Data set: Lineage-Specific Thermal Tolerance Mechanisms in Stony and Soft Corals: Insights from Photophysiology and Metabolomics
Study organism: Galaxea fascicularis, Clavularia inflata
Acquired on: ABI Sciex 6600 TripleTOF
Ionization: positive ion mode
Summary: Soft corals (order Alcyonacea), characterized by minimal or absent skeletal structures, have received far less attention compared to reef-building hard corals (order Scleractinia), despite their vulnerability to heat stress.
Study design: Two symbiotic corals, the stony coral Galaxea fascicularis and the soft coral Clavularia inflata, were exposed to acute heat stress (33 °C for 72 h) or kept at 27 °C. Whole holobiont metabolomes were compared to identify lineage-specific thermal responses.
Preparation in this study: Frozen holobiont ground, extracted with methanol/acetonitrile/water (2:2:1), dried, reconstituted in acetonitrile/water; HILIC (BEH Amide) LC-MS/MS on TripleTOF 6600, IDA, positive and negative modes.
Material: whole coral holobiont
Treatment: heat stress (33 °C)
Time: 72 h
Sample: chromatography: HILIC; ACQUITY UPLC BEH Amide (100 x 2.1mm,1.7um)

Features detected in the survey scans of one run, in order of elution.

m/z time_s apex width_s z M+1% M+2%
800.566 99 9.0e6 15 - - -
333.242 99 4.3e6 13 - - -
493.280 99 3.3e6 11 1 33 -
84.286 99 2.0e6 10 - - -
635.467 99 1.6e6 28 - - -
388.254 99 1.5e6 9 - - -
609.451 99 1.4e6 23 - - -
845.608 99 9.7e5 4 - - -
751.477 99 8.1e5 7 - - -
154.123 100 3.6e6 86 - - -
120.056 100 3.0e6 83 - - -
777.491 100 1.2e6 11 - - -
113.082 100 1.0e6 22 - - -
248.164 100 9.5e5 15 - - -
191.081 100 9.0e5 3 - - -
214.134 100 8.6e5 4 - - -
224.093 100 8.5e5 14 - - -
574.432 101 6.4e6 7 1 37 -
138.103 101 3.6e6 80 - - -
165.113 101 2.7e6 96 - - -
89.179 101 2.6e6 16 - - -
192.124 101 8.5e5 11 - - -
89.068 101 1.1e7 33 - - -
126.077 101 7.1e6 10 - - -
596.414 101 2.3e6 7 - - -
582.398 101 1.1e6 11 - - -
176.058 101 8.3e5 8 - - -
85.040 102 3.6e6 81 - - -
110.060 102 1.4e6 84 - - -
86.071 102 1.0e6 15 - - -
560.416 103 3.2e6 6 1 42 -
88.112 103 3.0e6 64 - - -
321.279 103 1.2e6 5 - - -
143.082 103 1.2e6 14 - - -
165.088 103 1.0e6 9 - - -
389.266 103 9.3e5 3 - - -
168.113 103 9.2e5 5 - - -
203.104 103 9.2e5 9 - - -
293.211 103 8.2e5 4 - - -
111.092 103 5.7e6 38 - - -
